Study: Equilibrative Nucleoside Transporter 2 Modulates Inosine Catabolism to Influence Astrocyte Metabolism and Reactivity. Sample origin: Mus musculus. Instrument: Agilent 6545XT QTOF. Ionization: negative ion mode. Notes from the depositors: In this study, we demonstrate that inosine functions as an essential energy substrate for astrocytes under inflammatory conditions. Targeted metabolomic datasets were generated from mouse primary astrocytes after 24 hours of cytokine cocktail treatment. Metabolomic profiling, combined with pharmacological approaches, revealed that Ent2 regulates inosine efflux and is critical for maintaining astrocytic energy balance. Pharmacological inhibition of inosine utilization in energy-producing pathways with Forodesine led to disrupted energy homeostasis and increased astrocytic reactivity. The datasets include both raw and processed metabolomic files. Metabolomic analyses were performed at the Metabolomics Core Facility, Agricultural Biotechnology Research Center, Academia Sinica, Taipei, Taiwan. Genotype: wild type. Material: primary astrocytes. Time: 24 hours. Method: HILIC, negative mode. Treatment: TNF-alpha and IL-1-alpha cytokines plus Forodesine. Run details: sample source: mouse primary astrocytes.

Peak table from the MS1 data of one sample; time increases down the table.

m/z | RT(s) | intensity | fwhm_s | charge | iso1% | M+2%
426.6 | 710 | 3.0e2 | 6 | - | - | -
544.4 | 711 | 2.6e2 | 5 | - | - | -
617.4 | 712 | 3.1e2 | 4 | - | - | -
483.1 | 713 | 2.8e2 | 11 | - | - | -
489.1 | 716 | 3.1e2 | 6 | - | - | -
247.1 | 716 | 2.8e2 | 3 | - | - | -
469.4 | 717 | 3.3e2 | 9 | - | - | -
508.6 | 719 | 2.3e2 | 2 | - | - | -
467.1 | 719 | 3.1e2 | 5 | - | - | -
78.9 | 720 | 3.1e2 | 7 | - | - | -
489.7 | 722 | 3.0e2 | 9 | - | - | -
80.9 | 726 | 3.1e2 | 8 | - | - | -
78.9 | 727 | 3.3e2 | 5 | - | - | -
608.1 | 731 | 2.7e2 | 6 | - | - | -
73.0 | 737 | 3.1e2 | 7 | - | - | -
231.0 | 743 | 2.4e2 | 4 | - | - | -
78.9 | 744 | 2.5e2 | 5 | - | - | -
469.1 | 748 | 3.1e2 | 4 | - | - | -
194.9 | 750 | 2.9e2 | 3 | - | - | -
478.4 | 753 | 3.2e2 | 12 | - | - | -
516.6 | 757 | 3.4e2 | 22 | - | - | -
416.1 | 760 | 3.4e2 | 5 | - | - | -
231.0 | 764 | 3.0e2 | 4 | - | - | -
136.9 | 765 | 2.9e2 | 8 | - | - | -
78.0 | 767 | 3.0e2 | 7 | - | - | -
194.9 | 767 | 3.0e2 | 7 | - | - | -
477.4 | 769 | 2.3e2 | 3 | - | - | -
78.9 | 770 | 2.7e2 | 3 | - | - | -
416.1 | 771 | 2.6e2 | 3 | - | - | -
69.0 | 786 | 3.2e2 | 5 | - | - | -
131.0 | 790 | 2.5e2 | 4 | - | - | -
508.1 | 793 | 3.3e2 | 7 | - | - | -
483.4 | 794 | 3.0e2 | 6 | - | - | -
478.1 | 803 | 3.0e2 | 4 | - | - | -
281.0 | 805 | 3.1e2 | 4 | - | - | -
231.0 | 806 | 3.1e2 | 24 | - | - | -
483.7 | 808 | 2.7e2 | 3 | - | - | -
80.9 | 810 | 2.5e2 | 3 | - | - | -
131.0 | 814 | 3.2e2 | 21 | - | - | -
281.0 | 835 | 2.5e2 | 4 | - | - | -
197.0 | 843 | 2.6e2 | 5 | - | - | -
197.0 | 851 | 3.1e2 | 8 | - | - | -
157.0 | 854 | 2.6e2 | 4 | - | - | -
131.0 | 855 | 3.1e2 | 17 | - | - | -
69.0 | 856 | 2.9e2 | 5 | - | - | -
231.0 | 865 | 3.1e2 | 4 | - | - | -
231.0 | 870 | 2.8e2 | 10 | - | - | -
157.0 | 877 | 2.9e2 | 13 | - | - | -
131.0 | 878 | 3.1e2 | 8 | - | - | -
231.0 | 882 | 3.0e2 | 7 | - | - | -
69.0 | 885 | 3.4e2 | 15 | - | - | -
231.0 | 906 | 3.3e2 | 8 | - | - | -
157.0 | 908 | 3.0e2 | 14 | - | - | -
231.0 | 918 | 3.1e2 | 7 | - | - | -
121.0 | 921 | 2.5e2 | 10 | - | - | -
231.0 | 944 | 2.7e2 | 7 | - | - | -
